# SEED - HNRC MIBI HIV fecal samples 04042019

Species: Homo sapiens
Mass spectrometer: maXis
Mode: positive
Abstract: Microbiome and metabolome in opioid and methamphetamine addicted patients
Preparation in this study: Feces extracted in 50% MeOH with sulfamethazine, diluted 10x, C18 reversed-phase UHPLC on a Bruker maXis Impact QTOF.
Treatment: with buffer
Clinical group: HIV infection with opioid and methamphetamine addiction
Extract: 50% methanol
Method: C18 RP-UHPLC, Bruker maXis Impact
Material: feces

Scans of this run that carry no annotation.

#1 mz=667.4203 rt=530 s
33-100% | 667.419
8-33% | 524.521
0-8% | 665.525 / 631.879 / 526.523 / 525.522 / 523.542 / 336.334 / 334.205 / 333.704 / 333.203 / 312.305 / 277.221 / 233.197

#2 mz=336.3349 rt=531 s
33-100% | 336.334
8-33% | 280.271
0-8% | 212.242 / 168.144 / 154.126 / 126.095 / 123.083 / 112.078 / 109.104 / 98.063 / 97.104 / 95.089 / 95.053 / 81.071

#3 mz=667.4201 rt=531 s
33-100% | 667.418 / 524.519 / 355.266
8-33% | 664.464 / 525.521 / 356.274 / 336.335 / 277.223
0-8% | 665.490 / 664.546 / 244.044 / 133.090

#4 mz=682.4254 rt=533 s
33-100% | 682.423
8-33% | 207.097
0-8% | 641.424 / 495.264 / 451.248 / 406.180 / 405.166 / 377.164 / 320.265 / 277.224 / 233.190 / 165.100 / 147.085 / 121.070

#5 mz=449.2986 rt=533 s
33-100% | 449.299
8-33% | 430.130 / 344.056
0-8% | 432.125 / 429.385 / 362.071 / 346.059 / 337.179 / 187.041 / 184.899 / 167.076 / 165.095 / 137.064 / 123.087

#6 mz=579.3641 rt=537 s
33-100% | 579.364
0-8% | 558.470 / 541.474 / 291.246 / 279.238 / 233.194 / 184.891 / 175.152 / 149.137 / 149.100 / 123.123 / 121.102 / 95.087 / 83.090

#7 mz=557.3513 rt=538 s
33-100% | 557.350
0-8% | 555.451 / 554.489 / 539.466 / 501.290 / 285.019 / 175.153 / 173.133 / 165.093 / 133.105 / 120.088 / 107.089 / 93.075 / 80.951

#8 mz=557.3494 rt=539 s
33-100% | 557.349
8-33% | 291.240 / 119.089
0-8% | 555.463 / 554.381 / 539.453 / 236.247 / 223.069 / 161.129 / 121.103 / 121.069

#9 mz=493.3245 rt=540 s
33-100% | 493.326
0-8% | 361.197 / 184.894 / 80.950

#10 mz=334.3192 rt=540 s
33-100% | 334.318
8-33% | 98.063
0-8% | 282.285 / 263.246 / 152.113 / 150.096 / 136.082 / 133.105 / 124.117 / 124.079 / 110.103 / 95.052 / 81.034 / 72.083

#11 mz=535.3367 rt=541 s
33-100% | 535.335 / 495.311
8-33% | 496.314 / 282.289
0-8% | 397.394 / 361.200 / 283.288 / 197.083

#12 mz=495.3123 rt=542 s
33-100% | 493.325
8-33% | 495.315
0-8% | 492.383 / 184.892

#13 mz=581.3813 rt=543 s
33-100% | 581.379
0-8% | 397.379 / 200.108 / 184.891 / 164.923 / 142.940

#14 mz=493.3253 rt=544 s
33-100% | 493.323
0-8% | 441.229

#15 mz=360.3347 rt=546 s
33-100% | 360.334
8-33% | 152.111 / 98.062
0-8% | 184.893 / 150.098 / 140.112 / 109.104 / 107.087

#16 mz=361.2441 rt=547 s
33-100% | 361.245
8-33% | 184.894
0-8% | 249.119 / 125.074 / 95.090

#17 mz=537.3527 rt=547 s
33-100% | 537.353
8-33% | 282.285
0-8% | 283.284 / 262.261 / 256.273 / 242.853

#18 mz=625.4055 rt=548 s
33-100% | 622.043
8-33% | 625.406 / 623.046 / 540.020
0-8% | 558.028 / 541.020 / 478.003 / 476.004 / 455.998 / 413.986 / 393.980

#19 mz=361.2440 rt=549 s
33-100% | 361.243
0-8% | 184.892 / 80.950

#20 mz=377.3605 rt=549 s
33-100% | 377.363 / 335.315
8-33% | 336.318
0-8% | 307.322 / 90.979

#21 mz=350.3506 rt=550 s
33-100% | 350.351
8-33% | 168.143 / 112.078 / 86.100
0-8% | 210.194 / 154.126 / 151.044 / 69.072

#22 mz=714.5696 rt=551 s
33-100% | 262.259
8-33% | 534.501 / 516.486 / 415.312 / 414.312 / 280.271 / 272.265 / 263.262 / 250.257
0-8% | 696.552 / 517.496 / 504.488 / 245.233 / 161.138

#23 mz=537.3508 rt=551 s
33-100% | 537.353
8-33% | 282.287
0-8% | 498.312 / 283.287 / 281.299 / 262.259 / 184.893 / 142.943 / 142.033

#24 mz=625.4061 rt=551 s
33-100% | 622.043
8-33% | 625.407 / 623.046 / 540.018
0-8% | 558.030 / 541.020 / 477.999 / 476.002 / 455.997 / 415.982 / 393.980 / 331.962

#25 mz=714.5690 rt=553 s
33-100% | 267.047 / 262.259
8-33% | 534.498 / 518.501 / 517.494 / 516.489 / 285.059 / 280.272 / 272.263 / 263.265
0-8% | 696.551 / 415.315 / 250.260 / 164.924

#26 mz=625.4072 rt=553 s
33-100% | 622.042
8-33% | 625.407 / 623.045 / 540.018
0-8% | 558.032 / 541.022 / 477.999 / 476.004 / 455.999 / 413.987 / 393.980 / 331.962

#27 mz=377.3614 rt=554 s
33-100% | 377.361
8-33% | 348.319 / 137.076
0-8% | 362.342 / 349.323 / 347.323 / 294.304 / 293.305 / 184.895 / 151.088

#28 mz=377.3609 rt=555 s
33-100% | 377.360
8-33% | 348.318 / 347.310 / 137.075
0-8% | 375.354 / 349.327 / 307.312 / 293.302 / 138.082

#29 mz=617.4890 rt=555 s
33-100% | 617.487 / 540.018 / 478.000 / 335.228
8-33% | 558.029 / 476.004 / 456.000 / 415.983 / 413.987 / 393.983 / 337.245 / 336.231 / 289.950
0-8% | 351.969

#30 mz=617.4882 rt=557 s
33-100% | 617.489 / 540.016 / 335.228
8-33% | 558.029 / 477.999 / 476.004 / 455.999 / 336.232
0-8% | 415.980 / 413.986 / 393.979 / 351.971 / 337.243 / 331.961

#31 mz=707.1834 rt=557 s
33-100% | 707.183
8-33% | 356.075
0-8% | 705.499 / 639.469 / 431.096 / 358.080 / 357.077 / 355.077 / 341.025 / 301.055 / 283.054 / 282.051 / 224.071 / 223.069

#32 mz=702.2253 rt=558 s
33-100% | 355.077 / 223.070
8-33% | 445.127 / 429.100 / 371.111 / 359.035 / 357.075 / 356.077 / 341.023 / 299.069 / 285.018 / 281.058 / 267.004 / 207.037

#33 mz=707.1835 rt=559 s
33-100% | 707.181
8-33% | 357.077 / 356.081 / 355.271 / 355.077 / 309.266 / 165.094
0-8% | 430.303 / 429.101 / 371.105 / 359.042 / 341.027 / 297.087 / 281.056

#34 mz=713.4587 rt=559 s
33-100% | 713.460 / 536.515
8-33% | 554.525 / 537.520 / 414.308 / 282.285 / 272.264 / 264.275
0-8% | 711.177 / 555.530 / 518.507 / 355.272 / 339.276 / 309.267

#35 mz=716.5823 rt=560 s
33-100% | 714.461 / 713.459 / 537.519 / 536.516
8-33% | 555.526 / 554.526 / 538.528 / 518.504 / 414.310 / 282.285 / 272.265 / 264.276
0-8% | 339.275 / 121.104

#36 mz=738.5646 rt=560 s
33-100% | 738.566
8-33% | 736.560 / 735.556 / 623.411 / 414.310
0-8% | 621.461 / 619.449 / 415.316 / 339.281 / 321.268 / 306.287 / 304.274 / 215.185 / 165.095

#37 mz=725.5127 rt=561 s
33-100% | 725.511
0-8% | 723.543 / 723.510 / 722.572 / 710.378 / 669.432 / 667.805 / 667.473

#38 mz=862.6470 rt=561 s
33-100% | 520.518 / 264.275
8-33% | 844.628 / 521.521 / 502.513 / 282.285 / 265.276 / 252.274
0-8% | 845.639 / 682.586 / 522.523 / 503.511 / 283.287 / 236.247

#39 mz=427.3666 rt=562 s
33-100% | 165.094
8-33% | 205.127 / 177.095 / 166.098 / 149.099
0-8% | 427.364 / 219.142 / 206.130 / 203.112 / 201.131 / 191.112 / 163.115 / 137.099 / 83.090

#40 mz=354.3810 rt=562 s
33-100% | 354.381
8-33% | 284.302
0-8% | 285.305 / 158.154 / 102.093

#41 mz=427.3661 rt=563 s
33-100% | 165.095
8-33% | 205.126 / 191.110 / 177.096 / 166.099 / 163.114 / 149.100
0-8% | 231.144 / 204.117 / 203.111 / 199.117 / 137.099 / 121.103 / 107.088

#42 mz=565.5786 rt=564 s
33-100% | 310.318 / 282.286
8-33% | 565.578 / 327.344 / 311.319 / 309.332 / 299.314 / 283.289 / 281.300
0-8% | 425.410 / 328.346 / 312.331 / 300.314 / 142.941

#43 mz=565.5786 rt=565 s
33-100% | 310.318 / 282.286
8-33% | 327.343 / 311.319 / 309.333 / 299.312 / 283.289 / 281.302
0-8% | 565.581 / 328.348 / 312.329 / 300.318 / 284.290 / 142.941

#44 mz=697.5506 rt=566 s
33-100% | 697.551
8-33% | 397.282 / 323.262
0-8% | 695.531 / 695.455 / 399.279 / 398.283 / 355.080 / 339.273 / 325.270 / 324.267 / 321.250 / 281.057 / 175.153

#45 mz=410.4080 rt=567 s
33-100% | 228.237
8-33% | 229.241 / 210.226
0-8% | 211.231

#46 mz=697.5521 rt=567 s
33-100% | 697.551
8-33% | 695.537 / 414.311 / 397.281 / 323.262
0-8% | 415.310 / 398.280 / 355.075 / 339.273 / 324.266 / 321.251 / 252.167 / 215.185 / 158.086

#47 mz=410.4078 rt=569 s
33-100% | 228.237
8-33% | 229.240 / 210.228
0-8% | 230.242 / 211.230 / 135.119

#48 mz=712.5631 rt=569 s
33-100% | 415.313 / 414.309 / 264.274
8-33% | 518.503 / 340.280 / 339.275 / 321.264 / 215.184
0-8% | 536.512 / 412.293 / 252.274 / 201.168 / 161.136 / 158.085

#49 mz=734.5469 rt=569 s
33-100% | 734.546 / 454.303
8-33% | 455.304
0-8% | 456.311 / 436.292 / 165.096

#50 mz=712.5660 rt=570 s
33-100% | 414.309 / 339.275
8-33% | 415.311 / 340.280 / 321.264 / 264.275 / 215.184
0-8% | 518.504 / 416.315 / 252.275 / 229.164 / 201.168 / 158.085 / 135.121

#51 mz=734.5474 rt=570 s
33-100% | 734.546 / 454.302
8-33% | 455.306
0-8% | 732.534 / 731.520 / 456.307 / 304.275 / 165.093

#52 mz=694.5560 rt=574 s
33-100% | 415.313 / 414.308 / 339.276
8-33% | 625.424 / 412.292 / 357.286 / 340.280 / 323.263 / 321.267 / 319.247 / 215.186 / 201.165 / 149.136 / 135.118

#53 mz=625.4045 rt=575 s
33-100% | 622.040
8-33% | 625.405 / 623.042 / 540.018
0-8% | 558.029 / 541.019 / 477.999 / 476.003 / 455.995 / 415.979 / 413.986 / 393.980 / 331.960

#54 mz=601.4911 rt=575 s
33-100% | 601.490 / 599.475 / 324.211
8-33% | 325.214 / 321.245 / 319.233 / 267.139 / 172.047 / 165.096
0-8% | 598.468 / 583.478 / 323.268 / 317.213 / 208.049

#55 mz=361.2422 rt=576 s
33-100% | 361.242
0-8% | 248.105 / 184.896

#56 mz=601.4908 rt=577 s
33-100% | 601.491 / 324.209
8-33% | 599.479 / 583.481 / 321.246 / 319.231 / 267.138 / 172.045
0-8% | 584.486 / 325.213 / 322.249 / 301.222 / 268.141 / 165.095

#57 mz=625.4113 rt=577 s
33-100% | 622.040
8-33% | 625.406 / 623.043 / 540.015
0-8% | 558.027 / 541.020 / 478.000 / 476.001 / 455.999 / 393.977

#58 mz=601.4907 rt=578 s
33-100% | 601.491 / 583.479
8-33% | 584.484 / 324.211 / 319.230 / 301.220
0-8% | 599.477 / 585.485 / 325.215 / 321.245 / 320.236 / 302.225 / 267.140 / 172.047

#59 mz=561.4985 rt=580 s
33-100% | 559.482 / 310.317 / 282.285 / 279.237
8-33% | 559.526 / 280.240 / 261.226 / 135.120 / 123.119 / 121.105 / 109.103 / 95.088 / 81.073
0-8% | 541.465

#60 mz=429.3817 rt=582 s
33-100% | 165.094
8-33% | 429.381 / 219.143 / 205.126 / 191.110 / 177.094 / 175.114 / 166.098 / 163.115 / 149.099
0-8% | 201.130 / 177.132 / 159.120 / 137.098

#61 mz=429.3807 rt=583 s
33-100% | 165.094
8-33% | 429.380 / 205.126 / 191.110 / 177.094 / 166.097 / 163.115 / 149.099
0-8% | 233.158 / 219.142 / 201.131 / 177.131 / 175.115 / 137.099

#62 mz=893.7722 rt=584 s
33-100% | 430.384 / 429.381
8-33% | 165.094
0-8% | 431.387 / 205.127 / 163.115

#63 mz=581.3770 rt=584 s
33-100% | 581.376 / 578.494
8-33% | 579.499
0-8% | 577.495 / 325.269 / 324.265 / 323.263 / 302.227 / 296.234 / 295.230 / 278.230 / 179.145

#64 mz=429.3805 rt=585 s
33-100% | 165.094
8-33% | 429.380 / 205.126 / 191.110 / 177.094 / 166.098 / 163.115 / 149.099
0-8% | 233.158 / 219.142 / 201.131 / 175.115 / 137.099 / 135.083

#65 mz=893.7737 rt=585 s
33-100% | 429.380
8-33% | 430.384 / 165.094
0-8% | 431.387 / 205.126 / 163.115

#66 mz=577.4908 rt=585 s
33-100% | 577.489 / 575.473
8-33% | 323.262 / 321.247 / 295.231 / 293.214 / 277.222
0-8% | 324.263 / 322.250 / 296.233 / 278.224 / 179.145 / 161.135 / 99.083

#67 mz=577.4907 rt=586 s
33-100% | 577.489 / 575.475
8-33% | 323.264 / 321.247 / 295.231 / 293.214 / 278.225 / 277.221 / 179.146
0-8% | 296.236 / 294.218 / 259.211 / 167.109 / 151.115

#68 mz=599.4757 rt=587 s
33-100% | 599.475 / 317.215
8-33% | 318.218
0-8% | 597.456 / 345.242 / 324.211 / 319.220 / 315.199

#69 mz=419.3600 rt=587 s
33-100% | 153.058
0-8% | 417.344

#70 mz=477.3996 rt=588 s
33-100% | 477.399
8-33% | 253.045
0-8% | 475.357 / 474.351 / 305.249 / 282.283 / 243.129 / 173.026 / 165.095 / 164.085

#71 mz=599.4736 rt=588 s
33-100% | 599.475 / 323.261 / 317.216
8-33% | 318.218
0-8% | 597.457 / 597.348 / 324.262 / 321.248 / 319.224

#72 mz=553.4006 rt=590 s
33-100% | 553.401 / 313.187
8-33% | 550.638 / 314.189 / 262.258
0-8% | 551.641 / 315.186 / 312.180 / 264.211 / 263.262 / 263.204 / 217.122 / 149.137 / 121.102

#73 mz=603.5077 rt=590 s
33-100% | 603.507
8-33% | 601.490 / 323.261 / 321.247 / 319.231
0-8% | 601.437 / 600.464 / 447.301 / 325.268 / 324.265 / 322.247 / 320.231 / 318.223 / 165.094

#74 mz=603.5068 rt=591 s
33-100% | 603.506
8-33% | 601.492 / 323.261 / 321.246 / 319.232
0-8% | 600.484 / 447.296 / 324.265 / 322.249 / 320.235 / 165.094

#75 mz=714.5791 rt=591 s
33-100% | 414.308
8-33% | 415.312 / 339.274 / 321.265 / 215.182
0-8% | 416.313 / 340.278 / 322.268 / 278.179 / 229.162 / 211.152 / 201.167 / 161.133 / 158.083

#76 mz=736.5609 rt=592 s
33-100% | 736.560 / 454.301
8-33% | 455.304
0-8% | 456.309 / 436.290

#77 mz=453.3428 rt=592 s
33-100% | 187.040
8-33% | 453.343 / 450.300 / 188.043
0-8% | 451.303 / 242.854 / 219.215 / 135.121

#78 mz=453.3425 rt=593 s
33-100% | 187.040
8-33% | 453.342 / 450.301 / 188.042
0-8% | 451.301

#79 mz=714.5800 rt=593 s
33-100% | 415.311 / 414.307 / 339.276
8-33% | 340.276 / 321.264
0-8% | 711.539 / 416.317 / 304.196 / 215.183 / 201.167 / 161.134 / 158.085 / 149.135 / 135.118

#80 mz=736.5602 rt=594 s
33-100% | 736.561 / 454.301
8-33% | 455.305
0-8% | 734.546 / 734.479 / 669.427 / 625.481 / 603.503 / 570.394 / 569.391 / 458.278 / 456.306 / 436.292 / 165.093

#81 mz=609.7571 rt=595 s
33-100% | 609.756 / 306.285
8-33% | 606.513 / 606.462 / 324.295 / 307.289 / 264.273
0-8% | 607.475 / 501.469 / 496.332 / 355.080 / 331.271 / 184.892

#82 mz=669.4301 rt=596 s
33-100% | 669.430
0-8% | 667.494 / 666.492 / 614.489 / 613.484 / 503.424 / 415.309 / 414.310 / 339.275 / 321.265 / 253.205 / 243.178 / 158.967 / 121.104

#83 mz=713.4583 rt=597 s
33-100% | 713.457
8-33% | 711.553 / 710.545 / 414.309
0-8% | 454.308 / 415.313 / 355.268 / 339.273 / 337.260 / 321.261 / 319.250 / 309.263 / 264.275 / 165.094

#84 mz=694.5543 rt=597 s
33-100% | 414.307 / 339.275
8-33% | 415.310 / 340.281 / 322.264 / 321.262 / 215.184 / 201.167 / 158.084
0-8% | 625.413 / 243.216 / 175.151 / 161.136 / 76.041

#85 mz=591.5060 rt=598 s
33-100% | 591.506
8-33% | 589.490 / 323.264 / 309.245
0-8% | 589.559 / 588.561 / 324.264 / 322.248 / 321.247 / 310.254 / 308.225 / 307.231 / 216.928 / 196.871

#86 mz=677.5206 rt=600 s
33-100% | 677.518
8-33% | 590.486 / 435.290
0-8% | 675.528 / 675.477 / 659.510 / 615.516 / 591.499 / 572.476 / 436.292 / 361.248 / 348.258 / 165.094 / 128.033

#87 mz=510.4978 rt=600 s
33-100% | 264.273 / 236.242
8-33% | 472.387 / 282.282 / 265.278 / 254.250 / 237.247 / 224.240 / 208.210
0-8% | 252.271 / 226.222 / 209.214 / 166.094 / 82.067

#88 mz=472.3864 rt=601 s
33-100% | 472.387
8-33% | 165.094
0-8% | 208.098 / 207.089 / 206.085 / 205.127 / 194.085 / 191.110 / 190.090 / 177.095 / 166.099 / 163.076 / 151.079 / 135.083

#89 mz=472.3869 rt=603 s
33-100% | 472.386
8-33% | 206.085 / 165.093
0-8% | 208.098 / 205.126 / 191.109 / 190.089 / 178.096 / 177.094 / 166.097 / 163.079 / 162.097 / 151.079 / 71.087

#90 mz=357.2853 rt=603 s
33-100% | 355.288 / 261.187 / 229.200 / 175.151 / 161.140 / 149.134 / 147.122 / 135.120 / 133.102 / 123.123 / 119.089 / 109.103 / 93.072 / 81.072

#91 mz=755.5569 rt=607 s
33-100% | 755.556
0-8% | 753.535 / 700.510 / 699.505 / 685.410 / 626.424 / 625.427 / 578.559 / 419.263 / 361.249 / 308.276
